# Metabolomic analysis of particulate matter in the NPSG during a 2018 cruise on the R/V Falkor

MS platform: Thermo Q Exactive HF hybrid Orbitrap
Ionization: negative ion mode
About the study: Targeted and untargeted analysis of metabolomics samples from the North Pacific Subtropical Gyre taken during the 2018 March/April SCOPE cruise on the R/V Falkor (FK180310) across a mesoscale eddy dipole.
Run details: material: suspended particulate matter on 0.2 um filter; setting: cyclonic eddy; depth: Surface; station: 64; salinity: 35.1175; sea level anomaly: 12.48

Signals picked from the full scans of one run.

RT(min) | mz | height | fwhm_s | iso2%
5.74 | 260.122 | 1.2e5 | 28 | -
5.76 | 65.013 | 3.7e5 | 5 | -
5.76 | 245.103 | 3.5e5 | 107 | -
5.76 | 171.067 | 2.6e5 | 4 | -
5.76 | 186.078 | 2.6e5 | 3 | -
5.76 | 133.051 | 2.3e5 | 5 | -
5.76 | 162.067 | 1.4e5 | 4 | -
5.76 | 124.051 | 1.4e5 | 11 | -
5.76 | 299.114 | 1.1e5 | 28 | -
5.76 | 198.078 | 1.1e5 | 20 | -
5.76 | 146.024 | 1.1e5 | 10 | -
5.76 | 111.019 | 9.4e4 | 7 | -
5.76 | 122.060 | 8.7e4 | 7 | -
5.76 | 239.092 | 8.3e4 | 12 | -
5.77 | 92.024 | 4.0e5 | 4 | -
5.77 | 233.103 | 3.0e5 | 34 | -
5.77 | 305.125 | 1.7e5 | 94 | -
5.77 | 331.177 | 1.6e5 | 81 | -
5.77 | 215.165 | 9.6e4 | 17 | -
5.77 | 137.035 | 8.9e4 | 14 | -
5.77 | 146.071 | 8.7e4 | 10 | -
5.79 | 219.087 | 4.9e5 | 134 | -
5.79 | 335.172 | 3.0e5 | 28 | -
5.79 | 299.150 | 1.5e5 | 44 | -
5.79 | 405.213 | 1.2e5 | 55 | -
5.80 | 277.166 | 1.8e5 | 69 | -
5.80 | 287.114 | 1.6e5 | 70 | -
5.80 | 329.161 | 1.5e5 | 49 | -
5.80 | 373.187 | 1.4e5 | 58 | -
5.80 | 287.150 | 9.3e4 | 25 | -
5.82 | 303.145 | 1.9e5 | 48 | -
5.82 | 157.086 | 1.3e5 | 34 | -
5.82 | 145.983 | 1.3e5 | 19 | -
5.82 | 157.015 | 1.2e5 | 4 | -
5.82 | 142.962 | 1.1e5 | 12 | -
5.82 | 193.071 | 7.2e4 | 19 | -
5.83 | 275.114 | 2.9e5 | 66 | -
5.83 | 293.161 | 1.4e5 | 35 | -
5.83 | 285.135 | 1.3e5 | 41 | -
5.83 | 349.187 | 1.2e5 | 17 | -
5.83 | 229.072 | 7.5e4 | 10 | -
5.85 | 245.139 | 1.8e5 | 66 | -
5.85 | 315.145 | 1.7e5 | 55 | -
5.85 | 135.030 | 1.7e5 | 25 | -
5.85 | 60.974 | 1.4e5 | 19 | -
5.85 | 301.129 | 1.4e5 | 63 | -
5.86 | 61.036 | 1.8e5 | 21 | -
5.86 | 60.978 | 1.1e5 | 11 | -
5.86 | 334.159 | 9.8e4 | 6 | -
5.86 | 206.937 | 9.5e4 | 6 | -
5.88 | 61.017 | 4.2e5 | 18 | -
5.88 | 319.140 | 1.1e5 | 32 | -
5.88 | 150.016 | 1.1e5 | 6 | -
5.88 | 122.035 | 8.9e4 | 4 | -
5.89 | 203.056 | 1.1e5 | 30 | -
5.89 | 141.965 | 8.5e4 | 11 | -
5.91 | 103.039 | 1.5e5 | 143 | -
5.91 | 185.118 | 1.2e5 | 6 | -
5.91 | 125.060 | 8.9e4 | 14 | -
5.92 | 219.124 | 2.8e5 | 42 | -
5.92 | 271.119 | 2.5e5 | 61 | -
5.92 | 275.150 | 1.6e5 | 34 | -
5.92 | 184.967 | 9.6e4 | 22 | -
5.92 | 214.080 | 7.5e4 | 13 | -
5.94 | 151.062 | 2.4e5 | 9 | -
5.95 | 60.870 | 4.5e5 | 8 | -
5.95 | 165.019 | 1.1e5 | 11 | -
5.95 | 247.082 | 1.1e5 | 37 | -
5.95 | 78.918 | 9.8e4 | 11 | -
5.95 | 205.160 | 8.1e4 | 9 | -
5.97 | 60.967 | 6.3e5 | 15 | -
5.97 | 87.008 | 4.6e5 | 89 | -
5.97 | 162.041 | 2.1e5 | 23 | -
5.97 | 123.044 | 1.1e5 | 13 | -
5.98 | 61.010 | 1.7e5 | 37 | -
5.98 | 172.976 | 1.2e5 | 16 | -
6.00 | 146.024 | 7.9e4 | 15 | -
6.01 | 142.962 | 9.3e4 | 8 | -
6.03 | 60.870 | 5.1e5 | 17 | -
6.03 | 60.957 | 2.3e5 | 13 | -
6.03 | 154.947 | 1.2e5 | 26 | -
6.04 | 60.974 | 1.6e5 | 27 | -
6.04 | 122.060 | 1.1e5 | 13 | -
6.04 | 157.015 | 9.3e4 | 11 | -
6.04 | 213.113 | 8.5e4 | 9 | -
6.06 | 61.027 | 2.4e5 | 26 | -
6.06 | 293.125 | 1.0e5 | 4 | -
6.06 | 283.119 | 9.1e4 | 4 | -
6.07 | 225.113 | 6.7e4 | 10 | -
6.09 | 60.982 | 5.7e5 | 5 | -
6.09 | 129.055 | 4.6e5 | 114 | -
6.09 | 227.201 | 1.5e5 | 31 | -
6.09 | 126.986 | 1.4e5 | 26 | -
6.09 | 167.071 | 1.1e5 | 6 | -
6.09 | 139.076 | 1.0e5 | 6 | -
6.12 | 139.016 | 3.3e5 | 16 | -
6.12 | 60.957 | 2.3e5 | 18 | -
6.12 | 214.080 | 1.0e5 | 5 | -
6.12 | 169.086 | 9.1e4 | 13 | -
6.13 | 336.328 | 1.2e5 | 10 | -
6.13 | 166.050 | 1.1e5 | 33 | -
6.13 | 142.962 | 1.0e5 | 12 | -
6.16 | 107.024 | 1.7e5 | 13 | -
6.16 | 114.019 | 1.5e5 | 7 | -
6.16 | 393.214 | 9.4e4 | 7 | -
6.16 | 151.039 | 8.9e4 | 7 | -
6.18 | 133.051 | 1.7e5 | 6 | -
6.18 | 107.043 | 1.7e5 | 8 | -
6.18 | 203.082 | 1.6e5 | 14 | -
6.18 | 122.035 | 1.5e5 | 5 | -
6.18 | 203.056 | 1.3e5 | 11 | -
6.18 | 215.165 | 1.1e5 | 33 | -
6.18 | 325.185 | 7.4e4 | 6 | -
6.20 | 135.944 | 2.7e5 | 110 | -
6.20 | 99.019 | 1.5e5 | 21 | -
6.21 | 127.075 | 1.1e5 | 10 | -
6.21 | 60.978 | 1.0e5 | 6 | -
6.21 | 189.113 | 9.5e4 | 5 | -
6.21 | 96.008 | 6.3e4 | 10 | -
6.23 | 150.055 | 9.4e4 | 14 | -
6.24 | 126.997 | 4.6e5 | 29 | -
6.24 | 257.140 | 1.6e5 | 23 | -
6.24 | 79.956 | 1.0e5 | 7 | -
6.24 | 117.091 | 7.9e4 | 7 | -
6.26 | 105.959 | 3.5e5 | 69 | -
6.27 | 124.998 | 1.2e5 | 71 | -
6.27 | 290.133 | 1.1e5 | 6 | -
6.27 | 122.060 | 7.9e4 | 6 | -
6.27 | 182.955 | 7.9e4 | 17 | -
6.29 | 136.039 | 3.6e5 | 11 | -
6.29 | 243.087 | 1.2e5 | 22 | -
6.29 | 154.050 | 1.2e5 | 9 | -
6.29 | 146.024 | 6.7e4 | 10 | -
6.30 | 60.870 | 5.8e5 | 8 | -
6.30 | 65.997 | 2.3e5 | 26 | -
6.30 | 61.009 | 1.7e5 | 24 | -
6.30 | 125.035 | 8.8e4 | 14 | -
6.32 | 61.002 | 5.4e5 | 7 | -
6.32 | 82.029 | 4.0e5 | 5 | -
6.32 | 120.056 | 4.0e5 | 4 | -
6.32 | 105.045 | 3.3e5 | 16 | -
6.32 | 92.024 | 3.3e5 | 5 | -
6.32 | 82.040 | 3.2e5 | 6 | -
6.32 | 68.013 | 3.2e5 | 5 | -
6.32 | 118.040 | 3.0e5 | 5 | -
6.32 | 65.013 | 2.7e5 | 7 | -
6.32 | 95.024 | 1.7e5 | 6 | -
6.32 | 278.133 | 1.3e5 | 30 | -
6.32 | 312.902 | 1.3e5 | 35 | -
6.32 | 78.918 | 1.0e5 | 11 | -
6.32 | 117.055 | 9.3e4 | 5 | -
6.32 | 255.088 | 8.1e4 | 9 | -
6.33 | 111.055 | 1.5e5 | 8 | -
6.35 | 61.036 | 2.7e5 | 50 | -
6.35 | 238.949 | 1.3e5 | 16 | -
6.36 | 61.027 | 2.3e5 | 12 | -
6.36 | 100.039 | 8.9e4 | 11 | -
6.38 | 111.044 | 1.2e5 | 7 | -
6.38 | 157.086 | 1.1e5 | 12 | -
6.39 | 249.098 | 1.1e5 | 7 | -
6.41 | 227.354 | 2.0e5 | 39 | -
6.41 | 229.144 | 1.1e5 | 10 | -
6.44 | 61.027 | 2.6e5 | 6 | -
6.44 | 80.916 | 1.3e5 | 48 | -
6.46 | 200.173 | 9.5e4 | 29 | -
6.47 | 168.004 | 1.8e5 | 32 | -
6.49 | 242.078 | 1.3e5 | 12 | -
6.49 | 105.935 | 1.1e5 | 11 | -
6.49 | 299.150 | 9.3e4 | 6 | -
6.50 | 171.067 | 4.2e5 | 5 | -
6.50 | 163.062 | 3.0e5 | 12 | -
6.50 | 141.965 | 1.1e5 | 33 | -
6.53 | 60.870 | 6.0e5 | 7 | -
6.53 | 60.957 | 3.0e5 | 22 | -
6.55 | 61.027 | 2.7e5 | 13 | -
6.55 | 101.034 | 1.3e5 | 23 | -
6.55 | 117.055 | 1.1e5 | 27 | -
6.58 | 307.140 | 2.0e5 | 16 | -
6.60 | 235.082 | 1.6e5 | 32 | -
6.60 | 150.055 | 1.3e5 | 18 | -
6.63 | 123.055 | 3.5e5 | 13 | -
6.63 | 65.013 | 3.0e5 | 7 | -
6.63 | 107.024 | 2.6e5 | 5 | -
6.63 | 138.066 | 1.7e5 | 13 | -
6.63 | 95.024 | 1.3e5 | 8 | -
6.63 | 261.098 | 1.0e5 | 28 | -
6.64 | 60.870 | 5.4e5 | 11 | -
6.64 | 82.040 | 4.0e5 | 6 | -
6.64 | 247.082 | 1.1e5 | 29 | -
6.64 | 134.071 | 1.1e5 | 10 | -
6.64 | 257.140 | 1.0e5 | 10 | -
6.64 | 125.035 | 1.0e5 | 10 | -
6.64 | 329.161 | 1.0e5 | 13 | -
6.66 | 165.019 | 1.9e5 | 73 | -
6.66 | 78.918 | 1.3e5 | 9 | -
6.66 | 331.177 | 1.2e5 | 15 | -
6.66 | 194.905 | 7.4e4 | 9 | -
6.67 | 114.935 | 4.9e5 | 20 | -
6.67 | 87.044 | 3.3e5 | 168 | -
6.67 | 61.004 | 2.9e5 | 27 | -
6.67 | 119.034 | 1.2e5 | 31 | -
6.67 | 249.098 | 1.0e5 | 11 | -
6.67 | 146.024 | 9.4e4 | 6 | -
6.69 | 101.023 | 1.9e5 | 10 | -
6.69 | 102.055 | 1.4e5 | 32 | -
6.69 | 275.150 | 1.2e5 | 33 | -
6.69 | 255.087 | 1.1e5 | 6 | -
6.69 | 136.012 | 9.9e4 | 10 | -
6.70 | 172.023 | 3.2e5 | 13 | -
6.70 | 133.015 | 2.2e5 | 15 | -
6.70 | 61.026 | 2.1e5 | 7 | -
6.70 | 305.125 | 1.4e5 | 11 | -
6.70 | 190.022 | 1.2e5 | 12 | -
6.70 | 151.039 | 1.2e5 | 19 | -
6.70 | 363.167 | 9.0e4 | 17 | -
6.72 | 160.097 | 1.5e5 | 16 | -
6.72 | 175.021 | 1.3e5 | 14 | -
6.73 | 118.040 | 5.9e5 | 5 | -
6.73 | 120.056 | 5.7e5 | 5 | -
6.73 | 121.051 | 5.0e5 | 8 | -
6.73 | 92.024 | 4.9e5 | 10 | -
6.73 | 134.035 | 4.7e5 | 5 | -
6.73 | 130.040 | 4.7e5 | 9 | -
6.73 | 105.045 | 4.6e5 | 6 | -
6.73 | 82.029 | 4.6e5 | 6 | -
6.73 | 148.051 | 4.2e5 | 5 | -
6.73 | 136.051 | 3.5e5 | 4 | -
6.73 | 163.062 | 3.3e5 | 4 | -
6.73 | 157.051 | 3.3e5 | 5 | -
6.73 | 186.078 | 3.3e5 | 5 | -
6.73 | 122.035 | 2.5e5 | 7 | -
6.73 | 144.056 | 2.0e5 | 12 | -
6.73 | 198.078 | 2.0e5 | 9 | -
6.73 | 146.071 | 1.7e5 | 12 | -
6.73 | 90.009 | 1.7e5 | 5 | -
6.73 | 96.056 | 1.6e5 | 9 | -
6.73 | 137.035 | 1.3e5 | 8 | -
6.73 | 97.040 | 1.1e5 | 5 | -
6.73 | 189.040 | 7.2e4 | 6 | -
6.75 | 171.067 | 3.5e5 | 24 | -
6.75 | 60.975 | 1.7e5 | 29 | -
6.75 | 243.087 | 1.4e5 | 19 | -
6.76 | 60.974 | 1.8e5 | 52 | -
6.78 | 61.017 | 2.4e5 | 18 | -
6.78 | 148.961 | 1.2e5 | 24 | -
6.78 | 157.015 | 1.2e5 | 14 | -
6.79 | 61.027 | 2.9e5 | 29 | -
6.79 | 75.008 | 1.7e5 | 38 | -
6.79 | 60.016 | 1.4e5 | 13 | -
6.79 | 203.056 | 1.2e5 | 10 | -
6.79 | 137.940 | 1.0e5 | 17 | -
6.81 | 61.009 | 2.1e5 | 27 | -
6.81 | 199.097 | 1.1e5 | 7 | -
6.82 | 116.927 | 1.9e5 | 28 | -
6.82 | 247.119 | 1.7e5 | 23 | -
6.82 | 103.039 | 1.1e5 | 9 | -
6.82 | 125.060 | 7.9e4 | 13 | -
6.84 | 261.135 | 9.7e4 | 9 | -
6.86 | 60.870 | 4.0e5 | 9 | -
6.87 | 110.035 | 2.2e5 | 34 | -
6.87 | 61.998 | 1.7e5 | 8 | -
6.87 | 315.145 | 1.6e5 | 32 | -
6.87 | 229.144 | 1.5e5 | 21 | -
6.89 | 131.035 | 4.2e5 | 8 | -
6.89 | 90.009 | 1.8e5 | 8 | -
6.89 | 101.034 | 1.4e5 | 5 | -
6.89 | 93.008 | 1.3e5 | 14 | -
6.89 | 312.902 | 1.2e5 | 16 | -
6.92 | 130.040 | 3.6e5 | 9 | -
6.92 | 138.066 | 2.1e5 | 14 | -
6.92 | 111.055 | 2.1e5 | 32 | -
6.92 | 123.901 | 1.8e5 | 71 | -
6.92 | 61.010 | 1.7e5 | 8 | -
6.92 | 108.019 | 1.5e5 | 15 | -
6.92 | 114.019 | 1.3e5 | 26 | -
6.92 | 117.091 | 9.5e4 | 8 | -
6.93 | 65.997 | 2.9e5 | 15 | -
6.93 | 287.114 | 1.2e5 | 23 | -
6.95 | 61.017 | 6.2e5 | 5 | -
6.95 | 325.184 | 1.0e5 | 14 | -
6.95 | 198.956 | 1.0e5 | 6 | -
6.95 | 301.130 | 8.4e4 | 11 | -
6.96 | 65.013 | 5.5e5 | 10 | -
6.96 | 136.051 | 3.6e5 | 11 | -
6.96 | 124.051 | 3.0e5 | 5 | -
6.96 | 96.056 | 1.3e5 | 9 | -
6.96 | 100.039 | 1.3e5 | 13 | -
6.96 | 111.019 | 1.2e5 | 10 | -
6.96 | 125.035 | 1.1e5 | 17 | -
6.99 | 151.025 | 3.0e5 | 15 | -
6.99 | 238.949 | 1.7e5 | 42 | -
6.99 | 71.013 | 1.3e5 | 19 | -
6.99 | 227.129 | 1.1e5 | 15 | -
6.99 | 169.086 | 7.0e4 | 8 | -
7.01 | 173.045 | 5.7e5 | 163 | -
7.01 | 114.935 | 4.6e5 | 69 | -
7.01 | 305.125 | 1.2e5 | 13 | -
7.01 | 137.940 | 1.1e5 | 7 | -
7.01 | 124.998 | 9.9e4 | 15 | -
7.01 | 127.075 | 6.8e4 | 9 | -
7.02 | 127.039 | 3.0e5 | 111 | -
7.02 | 228.932 | 1.2e5 | 12 | -
7.04 | 129.018 | 3.4e5 | 55 | -
7.04 | 191.092 | 1.4e5 | 21 | -
7.04 | 249.098 | 1.1e5 | 20 | -
7.05 | 116.071 | 2.1e5 | 15 | -
7.07 | 126.997 | 1.2e5 | 14 | -
7.07 | 125.899 | 8.9e4 | 5 | -
7.07 | 199.097 | 8.1e4 | 6 | -
7.08 | 60.870 | 5.6e5 | 8 | -
7.08 | 172.957 | 2.9e5 | 87 | -
7.10 | 113.060 | 1.4e5 | 25 | -
7.11 | 124.121 | 2.5e5 | 14 | -
7.11 | 60.957 | 2.0e5 | 11 | -
7.11 | 74.024 | 1.3e5 | 7 | -
7.11 | 117.055 | 1.2e5 | 16 | -
7.14 | 227.352 | 2.0e5 | 8 | -
7.14 | 133.059 | 8.0e4 | 7 | -
7.16 | 235.082 | 1.3e5 | 8 | -
7.17 | 60.979 | 1.9e5 | 20 | -
7.17 | 138.022 | 1.4e5 | 9 | -
7.17 | 191.093 | 1.1e5 | 10 | -
7.19 | 121.028 | 1.7e5 | 80 | -
7.21 | 80.964 | 3.1e5 | 17 | -
7.22 | 150.066 | 2.4e5 | 6 | -
7.22 | 111.055 | 2.2e5 | 6 | -
7.22 | 122.035 | 1.8e5 | 23 | -
7.22 | 138.066 | 1.7e5 | 25 | -
7.22 | 93.008 | 1.2e5 | 16 | -
7.24 | 166.054 | 5.5e5 | 102 | -
7.24 | 61.036 | 3.2e5 | 53 | -
7.24 | 187.061 | 2.3e5 | 16 | -
7.24 | 162.066 | 1.9e5 | 50 | -
7.24 | 95.024 | 1.6e5 | 18 | -
7.24 | 198.956 | 1.4e5 | 13 | -
7.24 | 125.035 | 1.3e5 | 15 | -
7.24 | 227.129 | 1.2e5 | 6 | -
7.24 | 210.078 | 1.1e5 | 8 | -
7.25 | 335.172 | 1.3e5 | 11 | -
7.28 | 146.071 | 1.9e5 | 15 | -
7.28 | 156.942 | 1.9e5 | 54 | -
7.28 | 103.039 | 1.8e5 | 14 | -
7.28 | 149.046 | 1.3e5 | 22 | -
7.28 | 287.114 | 1.2e5 | 16 | -
7.30 | 172.976 | 2.1e5 | 56 | -
7.31 | 299.685 | 4.2e5 | 37 | -
7.31 | 304.681 | 2.6e5 | 45 | -
7.31 | 227.351 | 1.5e5 | 8 | -
7.33 | 148.051 | 4.1e5 | 5 | -
7.33 | 171.067 | 3.7e5 | 7 | -
7.33 | 131.035 | 3.6e5 | 8 | -
7.33 | 189.077 | 2.2e5 | 16 | -
7.33 | 147.067 | 2.2e5 | 19 | -
7.33 | 111.019 | 1.7e5 | 9 | -
7.33 | 166.957 | 1.3e5 | 26 | -
7.33 | 96.056 | 1.3e5 | 9 | -
7.33 | 100.039 | 1.1e5 | 11 | -
7.36 | 134.960 | 2.1e5 | 77 | -
7.36 | 155.001 | 1.7e5 | 20 | -
7.37 | 263.114 | 2.5e5 | 32 | -
7.37 | 229.144 | 1.5e5 | 13 | -
7.37 | 249.098 | 1.2e5 | 7 | -
7.39 | 101.034 | 1.7e5 | 37 | -
7.39 | 155.999 | 1.4e5 | 24 | -
7.40 | 180.841 | 2.0e5 | 31 | -
7.40 | 300.685 | 1.2e5 | 10 | -
7.42 | 390.822 | 3.8e5 | 31 | -
7.42 | 252.884 | 2.6e5 | 58 | -
7.43 | 91.021 | 2.5e5 | 69 | -
7.43 | 306.678 | 1.9e5 | 47 | -
7.43 | 171.138 | 1.5e5 | 35 | -
7.43 | 229.108 | 1.3e5 | 20 | -
7.45 | 136.051 | 3.3e5 | 15 | -
7.45 | 227.355 | 2.2e5 | 44 | -
7.45 | 213.073 | 1.3e5 | 12 | -
7.46 | 61.002 | 4.8e5 | 8 | -
7.46 | 307.678 | 1.8e5 | 37 | -
7.46 | 83.049 | 1.4e5 | 140 | -
7.46 | 171.847 | 1.2e5 | 41 | -
7.46 | 335.171 | 8.6e4 | 12 | -
7.48 | 60.870 | 6.4e5 | 10 | -
7.48 | 61.027 | 2.8e5 | 16 | -
7.48 | 60.974 | 1.9e5 | 27 | -
7.49 | 167.851 | 3.1e5 | 35 | -
7.49 | 114.055 | 2.1e5 | 19 | -
7.52 | 60.957 | 3.1e5 | 29 | -
7.52 | 162.840 | 2.0e5 | 24 | -
7.52 | 286.731 | 1.5e5 | 24 | -
7.52 | 157.086 | 9.2e4 | 5 | -
7.54 | 169.849 | 4.1e5 | 39 | -
7.54 | 137.940 | 1.4e5 | 20 | -
7.54 | 117.091 | 1.0e5 | 4 | -
7.55 | 60.016 | 1.6e5 | 27 | -
7.55 | 198.955 | 9.3e4 | 7 | -
7.57 | 118.040 | 2.8e5 | 5 | -
7.57 | 226.761 | 1.6e5 | 15 | -
7.57 | 157.015 | 9.3e4 | 6 | -
7.58 | 134.035 | 4.4e5 | 6 | -
7.58 | 107.043 | 3.6e5 | 5 | -
7.58 | 110.035 | 3.3e5 | 4 | -
